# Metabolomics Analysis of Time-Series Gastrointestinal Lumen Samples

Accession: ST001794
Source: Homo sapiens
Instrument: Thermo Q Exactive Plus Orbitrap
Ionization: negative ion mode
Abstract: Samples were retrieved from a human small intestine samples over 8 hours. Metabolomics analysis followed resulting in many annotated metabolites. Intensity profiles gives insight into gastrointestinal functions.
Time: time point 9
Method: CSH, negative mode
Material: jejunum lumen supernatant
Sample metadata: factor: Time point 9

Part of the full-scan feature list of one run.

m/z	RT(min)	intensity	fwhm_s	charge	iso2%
173.9561	9.44	2.3e5	16	-	-
220.0190	9.44	1.5e5	2	-	-
232.9782	9.44	1.4e5	3	-	-
270.9743	9.44	1.2e5	6	-	-
306.0256	9.45	1.7e5	13	-	-
537.0154	9.45	7.3e4	15	-	-
143.1062	9.46	3.9e5	54	-	-
820.6405	9.46	1.5e5	5	-	-
362.9808	9.46	1.4e5	7	-	-
121.0279	9.46	1.4e5	5	-	-
159.9775	9.46	1.2e5	8	-	-
213.0147	9.46	9.6e4	12	-	-
148.1116	9.47	1.5e5	3	-	-
394.2869	9.47	1.3e5	3	-	-
171.1376	9.47	2.0e5	7	-	-
212.1065	9.47	1.7e5	4	-	-
215.0805	9.47	9.5e4	6	-	-
212.9270	9.48	2.4e5	6	-	-
138.0181	9.48	1.2e5	5	-	-
507.3741	9.49	1.6e5	4	-	-
235.9723	9.49	7.6e4	19	-	-
118.9680	9.50	1.5e5	6	-	-
217.0381	9.50	1.3e5	3	-	-
277.0275	9.50	1.1e5	5	-	-
211.2256	9.52	2.4e5	4	-	-
215.0815	9.52	1.3e5	3	-	-
331.2663	9.52	3.6e5	35	-	-
819.6381	9.52	2.9e5	17	-	-
224.0220	9.52	2.1e5	2	-	-
795.5923	9.52	1.7e5	2	-	-
188.9703	9.52	1.7e5	4	-	-
212.0430	9.52	1.2e5	11	-	-
486.8992	9.53	1.7e5	2	-	-
409.2436	9.53	1.6e5	3	-	-
382.9142	9.53	1.4e5	3	-	-
262.9264	9.53	1.4e5	4	-	-
334.9492	9.53	7.7e4	5	-	-
218.9625	9.53	7.4e4	18	-	-
141.0086	9.54	2.0e5	4	-	-
233.9232	9.54	1.4e5	2	-	-
434.9800	9.54	1.0e5	6	-	-
278.9380	9.54	7.8e4	10	-	-
196.0238	9.54	7.5e4	7	-	-
325.1834	9.55	2.2e5	3	-	-
418.9658	9.55	1.3e5	4	-	-
128.0031	9.55	1.3e5	4	-	-
577.4134	9.55	1.2e5	20	-	-
211.2261	9.57	2.3e5	2	-	-
212.1026	9.57	1.1e5	3	-	-
420.3221	9.58	1.5e5	2	-	-
212.0517	9.60	2.6e5	13	-	-
262.0202	9.60	2.3e5	23	-	-
160.9723	9.60	7.7e4	28	-	-
135.0343	9.61	2.7e5	12	-	-
155.9455	9.61	1.5e5	16	-	-
213.1327	9.63	1.7e5	9	-	-
217.0065	9.63	8.8e4	3	-	-
212.0131	9.63	5.8e5	3	-	-
311.1678	9.65	2.3e5	17	-	-
292.8906	9.65	2.0e5	6	-	-
211.2234	9.65	1.7e5	4	-	-
212.9296	9.65	1.3e5	3	-	-
143.0196	9.66	3.0e5	13	-	-
137.0260	9.66	2.7e5	5	-	-
212.0960	9.66	2.1e5	7	-	-
140.9858	9.66	2.0e5	3	-	-
348.9650	9.66	1.5e5	5	-	-
154.9947	9.67	1.2e5	4	-	-
334.9495	9.67	1.2e5	3	-	-
128.0031	9.68	1.8e5	2	-	-
795.5934	9.68	1.2e5	6	-	-
215.0809	9.68	1.1e5	7	-	-
486.8990	9.70	1.6e5	3	-	-
140.9842	9.71	2.6e5	10	-	-
141.0090	9.71	2.0e5	9	-	-
126.9969	9.71	8.7e4	43	-	-
278.9381	9.71	7.7e4	13	-	-
176.9824	9.72	1.8e5	9	-	-
316.9834	9.73	2.1e5	4	-	-
129.0905	9.73	1.4e5	2	-	-
482.3325	9.73	1.3e5	4	-	-
334.1057	9.73	1.2e5	14	-	-
135.0342	9.73	2.8e5	6	-	-
213.1329	9.74	1.7e5	11	-	-
820.6406	9.74	1.7e5	5	-	-
212.0961	9.75	2.4e5	3	-	-
194.9874	9.75	2.3e5	8	-	-
269.0876	9.76	1.7e5	3	-	-
412.9655	9.76	1.4e5	4	-	-
215.0670	9.76	8.2e4	12	-	-
266.9624	9.76	7.6e4	9	-	-
405.3029	9.76	7.3e4	23	-	-
159.1012	9.77	7.7e4	5	-	-
212.0926	9.79	4.5e5	5	-	-
212.0518	9.79	2.8e5	2	-	-
141.0468	9.79	2.5e5	6	-	-
135.0344	9.79	2.3e5	5	-	-
256.9562	9.79	1.6e5	3	-	-
468.9691	9.79	7.5e4	23	-	-
137.0259	9.80	2.3e5	3	-	-
148.1117	9.80	1.7e5	3	-	-
217.0380	9.80	1.2e5	5	-	-
129.0542	9.80	7.6e4	21	-	-
213.0891	9.81	1.8e5	10	-	-
404.8961	9.81	1.6e5	2	-	-
212.0962	9.82	2.6e5	11	-	-
212.0480	9.83	1.5e5	3	-	-
279.2321	9.83	1.2e5	5	-	-
270.9742	9.83	7.3e4	14	-	-
139.0055	9.83	4.6e5	22	-	-
322.9475	9.83	1.6e5	3	-	-
196.0238	9.83	1.3e5	10	-	-
220.0190	9.85	1.8e5	2	-	-
507.3728	9.85	1.7e5	3	-	-
316.9834	9.85	1.6e5	3	-	-
213.0201	9.85	1.6e5	23	-	-
394.2617	9.85	7.8e4	7	-	-
412.9657	9.85	7.7e4	5	-	-
116.9709	9.85	3.3e5	67	-	-
819.6382	9.85	2.3e5	8	1	-
118.0283	9.85	2.2e5	3	-	-
398.9857	9.85	2.1e5	6	-	-
284.2669	9.85	1.9e5	2	-	-
116.9270	9.85	1.4e5	4	-	-
159.1012	9.85	1.3e5	3	-	-
675.7013	9.85	1.3e5	3	-	-
274.9709	9.86	7.9e4	21	-	-
238.9680	9.87	1.2e5	1	-	-
278.9380	9.87	1.2e5	3	-	-
232.9784	9.88	1.3e5	8	-	-
415.3056	9.88	7.7e4	7	-	-
138.0181	9.89	1.2e5	15	-	-
140.9844	9.90	2.9e5	8	-	-
216.9957	9.90	7.8e4	2	-	-
212.0517	9.90	2.0e5	5	-	-
336.9089	9.91	1.4e5	5	-	-
384.9704	9.92	1.3e5	5	-	-
154.9947	9.92	9.8e4	27	-	-
141.0471	9.93	2.2e5	3	-	-
577.4133	9.93	1.4e5	4	-	-
139.0055	9.94	3.3e5	4	-	-
215.0814	9.94	1.1e5	9	-	-
227.2007	9.94	1.1e5	23	-	-
795.5934	9.94	1.0e5	2	-	-
212.0476	9.94	2.0e5	6	-	-
217.0380	9.96	1.1e5	8	-	-
370.8675	9.96	1.1e5	8	-	-
366.9924	9.97	3.6e5	21	-	-
412.9165	9.97	1.4e5	3	-	-
434.9798	9.98	7.4e4	18	-	-
332.2695	10.00	7.3e4	3	-	-
463.0110	10.00	2.3e5	4	-	-
129.0906	10.00	1.3e5	3	-	-
217.0073	10.01	8.9e4	7	-	-
218.0054	10.02	4.2e5	225	-	-
213.0891	10.02	1.7e5	13	-	-
482.3322	10.02	1.3e5	4	-	-
139.0055	10.02	4.4e5	6	-	-
212.1000	10.03	2.4e5	4	-	-
141.0089	10.04	2.4e5	9	-	-
212.9264	10.05	2.7e5	9	-	-
211.2266	10.05	2.6e5	4	-	-
212.0518	10.05	2.7e5	5	-	-
334.1058	10.05	7.3e4	14	-	-
171.1377	10.06	1.9e5	12	-	-
217.0077	10.06	9.4e4	5	-	-
135.0344	10.07	2.5e5	13	-	-
176.9824	10.07	1.9e5	21	-	-
226.0897	10.07	1.8e5	7	-	-
358.9451	10.08	2.8e5	46	-	-
216.9957	10.08	8.3e4	6	-	-
240.9446	10.08	2.1e5	6	-	-
141.0113	10.10	4.6e5	4	-	-
482.3319	10.10	7.6e4	2	-	-
396.9295	10.11	2.2e5	13	-	-
420.3220	10.11	1.7e5	2	-	-
619.4602	10.11	1.6e5	3	-	-
213.0210	10.11	1.6e5	17	-	-
310.9013	10.11	1.5e5	7	-	-
468.9689	10.11	1.5e5	6	-	-
820.6407	10.11	7.7e4	6	-	-
440.9478	10.12	1.5e5	2	-	-
337.2354	10.12	7.9e4	2	-	-
211.2267	10.13	2.3e5	3	-	-
322.8931	10.13	1.4e5	2	-	-
400.9814	10.13	7.4e4	4	-	-
212.0960	10.14	2.4e5	9	-	-
140.9852	10.15	3.0e5	13	-	-
212.0485	10.15	1.8e5	3	-	-
141.0517	10.16	3.5e5	65	-	-
470.2671	10.16	1.4e5	5	-	-
146.0233	10.16	1.3e5	7	-	-
483.3264	10.16	1.2e5	5	-	-
269.2478	10.16	7.5e4	6	-	-
405.3028	10.17	1.3e5	3	-	-
820.6408	10.17	7.4e4	5	-	-
115.9192	10.18	2.0e5	3	-	-
141.0469	10.18	2.7e5	7	-	-
121.0279	10.18	2.1e5	2	-	-
213.1356	10.18	1.6e5	15	-	-
404.9502	10.18	1.6e5	2	-	-
316.9833	10.19	1.8e5	2	-	-
486.8992	10.19	1.3e5	13	-	-
414.9977	10.19	7.3e4	13	-	-
186.1124	10.20	1.5e5	4	-	-
139.0055	10.21	4.2e5	2	-	-
272.0953	10.21	1.3e5	7	-	-
394.2620	10.21	7.8e4	26	-	-
434.9799	10.21	7.7e4	7	-	-
215.0812	10.22	8.2e4	7	-	-
933.7247	10.22	7.3e4	5	-	-
278.9379	10.23	1.2e5	8	-	-
891.6763	10.24	1.5e5	4	-	-
359.1525	10.24	1.4e5	4	-	-
370.8675	10.24	1.4e5	3	-	-
334.9493	10.24	1.2e5	3	-	-
494.9195	10.25	1.4e5	3	-	-
468.9690	10.25	1.4e5	7	-	-
300.9112	10.26	1.4e5	10	-	-
426.9325	10.27	2.1e5	5	-	-
213.0891	10.28	1.8e5	20	-	-
220.9949	10.28	1.8e5	6	-	-
316.9834	10.28	2.3e5	4	-	-
146.0232	10.28	1.1e5	5	-	-
334.1057	10.28	7.9e4	9	-	-
156.9426	10.29	1.4e5	4	-	-
212.0380	10.29	1.1e5	5	-	-
143.9900	10.30	1.7e5	4	-	-
384.9701	10.30	1.3e5	3	-	-
135.0343	10.31	2.1e5	3	-	-
507.3739	10.31	2.1e5	5	-	-
418.9118	10.31	1.7e5	2	-	-
463.0110	10.33	2.0e5	9	-	-
212.0994	10.33	1.8e5	3	-	-
705.5515	10.33	1.4e5	4	-	-
210.9307	10.33	1.4e5	3	-	-
480.9888	10.33	1.3e5	5	-	-
370.8677	10.33	7.8e4	15	-	-
141.0228	10.34	2.0e5	3	-	-
373.0457	10.34	1.7e5	2	-	-
404.9503	10.34	1.3e5	6	-	-
159.1011	10.34	1.2e5	3	-	-
160.9723	10.34	1.2e5	13	-	-
239.0948	10.35	1.4e5	3	-	-
262.9754	10.35	1.9e5	7	-	-
217.0380	10.35	1.3e5	7	-	-
148.1116	10.36	2.1e5	3	-	-
154.9947	10.36	1.1e5	15	-	-
300.1253	10.36	7.2e4	4	-	-
322.9474	10.37	1.3e5	8	-	-
216.9957	10.38	7.7e4	3	-	-
139.0055	10.38	3.7e5	11	-	-
213.1342	10.38	1.8e5	8	-	-
359.0302	10.38	1.6e5	2	-	-
494.9199	10.38	1.4e5	6	-	-
146.0232	10.38	1.3e5	3	-	-
482.3314	10.38	1.3e5	3	-	-
157.0104	10.38	1.3e5	3	-	-
551.0306	10.38	7.7e4	3	-	-
507.3747	10.39	2.0e5	3	-	-
234.9809	10.39	8.0e4	29	-	-
448.9956	10.40	1.6e5	4	-	-
201.0243	10.41	2.2e5	6	-	-
352.9770	10.41	1.9e5	4	-	-
537.0153	10.41	1.6e5	4	-	-
121.0280	10.41	1.6e5	3	-	-
217.0076	10.41	1.1e5	9	-	-
158.9703	10.41	7.6e4	15	-	-
212.0961	10.41	2.9e5	4	-	-
135.0343	10.42	2.6e5	10	-	-
310.9013	10.43	1.3e5	4	-	-
388.0286	10.44	2.0e5	2	-	-
156.9796	10.44	1.7e5	8	-	-
232.9783	10.44	1.5e5	4	-	-
254.9601	10.45	5.7e5	187	-	-
486.8989	10.45	7.8e4	12	-	-
226.0536	10.45	7.4e4	4	-	-
820.6410	10.46	1.5e5	7	-	-
892.6793	10.46	1.4e5	6	-	-
482.9844	10.46	1.5e5	3	-	-
246.9802	10.47	1.2e5	11	-	-
494.9196	10.47	1.2e5	3	-	-
500.9151	10.48	1.4e5	2	-	-
717.7482	10.48	7.3e4	4	-	-
215.0807	10.49	8.8e4	3	-	-
300.1252	10.49	7.3e4	12	-	-
215.0808	10.50	1.2e5	3	-	-
551.0309	10.51	7.5e4	6	-	-
212.0961	10.51	2.6e5	9	-	-
118.0283	10.51	2.2e5	4	-	-
245.0672	10.51	1.3e5	2	-	-
278.9380	10.51	1.2e5	9	-	-
427.0172	10.52	1.8e5	6	-	-
359.1525	10.52	1.5e5	6	-	-
302.0876	10.53	8.0e4	16	-	-
137.0260	10.53	2.3e5	8	-	-
176.9823	10.53	2.2e5	5	-	-
398.9856	10.53	2.2e5	18	-	-
233.9231	10.53	1.8e5	2	-	-
212.1007	10.53	1.5e5	10	-	-
412.9656	10.53	7.7e4	27	-	-
235.9786	10.53	7.6e4	3	-	-
300.9113	10.53	7.3e4	11	-	-
224.0223	10.54	1.7e5	6	-	-
619.4599	10.55	1.7e5	2	-	-
274.1804	10.55	7.7e4	3	-	-
382.9548	10.56	7.6e4	4	-	-
212.9266	10.56	2.9e5	11	-	-
211.2262	10.56	2.8e5	11	-	-
215.0808	10.56	1.3e5	5	-	-
382.9142	10.57	1.7e5	7	-	-
394.2615	10.57	1.4e5	4	-	-
337.2351	10.57	7.7e4	11	-	-
139.0055	10.58	4.2e5	15	-	-
316.9835	10.58	2.2e5	5	-	-
396.9701	10.58	7.9e4	8	-	-
409.2901	10.58	7.7e4	6	-	-
141.0473	10.58	2.6e5	11	-	-
379.2677	10.58	2.2e5	13	-	-
141.0103	10.58	1.7e5	6	-	-
458.9404	10.59	8.1e4	3	-	-
234.9809	10.59	7.6e4	8	-	-
213.0891	10.61	1.6e5	7	-	-
414.9974	10.61	1.3e5	7	-	-
336.9633	10.61	2.6e5	25	-	-
226.0896	10.62	1.6e5	4	-	-
445.2202	10.62	1.5e5	4	-	-
155.9455	10.62	1.5e5	4	-	-
396.9297	10.63	2.4e5	6	-	-
359.0304	10.63	1.5e5	5	-	-
135.0343	10.63	2.9e5	6	-	-
297.1522	10.63	1.3e5	7	-	-
208.9335	10.65	2.0e5	8	-	-
213.0219	10.65	1.6e5	10	-	-
300.0086	10.65	1.4e5	5	-	-
212.1027	10.65	9.5e4	4	-	-
434.9801	10.65	1.4e5	4	-	-
166.9925	10.66	1.2e5	3	-	-
316.1032	10.67	2.3e5	29	-	-
196.0238	10.67	1.4e5	3	-	-
430.9680	10.67	1.2e5	11	-	-
302.0878	10.67	8.3e4	7	-	-
705.5514	10.67	7.6e4	9	-	-
466.9724	10.68	7.5e4	9	-	-
344.9294	10.68	2.4e5	28	-	-
262.0202	10.68	2.3e5	4	-	-
537.0154	10.68	1.6e5	3	-	-
892.6789	10.68	1.4e5	2	-	-
233.9231	10.68	7.9e4	9	-	-
216.9957	10.69	7.8e4	4	-	-
497.0005	10.70	1.3e5	5	-	-
217.0076	10.70	9.4e4	7	-	-
118.0283	10.71	2.5e5	5	-	-
256.9563	10.72	1.4e5	5	-	-
159.9742	10.73	4.1e5	142	-	-
394.2869	10.73	2.5e5	2	-	-
137.0259	10.73	2.4e5	4	-	-
439.2821	10.73	2.1e5	2	-	-
420.3218	10.73	1.9e5	4	-	-
171.1377	10.73	1.9e5	11	-	-
280.9777	10.73	1.5e5	3	-	-
213.0891	10.73	1.5e5	3	-	-
278.9379	10.73	1.3e5	12	-	-
434.9796	10.73	8.2e4	4	-	-
128.0031	10.73	2.4e5	11	-	-
234.9809	10.73	9.9e4	12	-	-
215.0813	10.73	8.0e4	3	-	-
116.9709	10.74	4.1e5	49	-	-
213.1356	10.75	1.6e5	3	-	-
135.0343	10.75	2.5e5	5	-	-
310.9014	10.75	1.5e5	2	-	-
494.9196	10.76	1.6e5	6	-	-
300.9113	10.76	7.4e4	27	-	-
382.9143	10.77	1.2e5	4	-	-
269.0876	10.78	1.6e5	5	-	-
126.9971	10.78	8.6e4	14	-	-
158.9703	10.78	7.7e4	5	-	-
235.9786	10.78	7.5e4	4	-	-
212.0517	10.78	2.6e5	8	-	-
274.9709	10.78	7.7e4	9	-	-
212.0475	10.79	2.1e5	7	-	-
213.0194	10.79	1.5e5	12	-	-
370.8676	10.80	7.3e4	8	-	-
248.9962	10.80	2.4e5	3	-	-
379.2678	10.80	2.3e5	8	-	-
465.3246	10.80	1.9e5	4	-	-
468.9689	10.80	1.5e5	14	-	-
365.2661	10.80	1.5e5	2	-	-
429.0132	10.80	1.3e5	3	-	-
116.9270	10.81	2.0e5	3	-	-
445.2204	10.81	1.5e5	3	-	-
418.9661	10.81	1.5e5	5	-	-
409.2436	10.81	1.4e5	4	-	-
142.0218	10.81	7.5e4	3	-	-
210.9307	10.82	1.2e5	9	-	-
137.0259	10.84	2.0e5	2	-	-
157.0855	10.84	1.7e5	3	-	-
277.0274	10.84	1.6e5	3	-	-
212.0993	10.85	2.2e5	7	-	-
494.9683	10.85	1.1e5	5	-	-
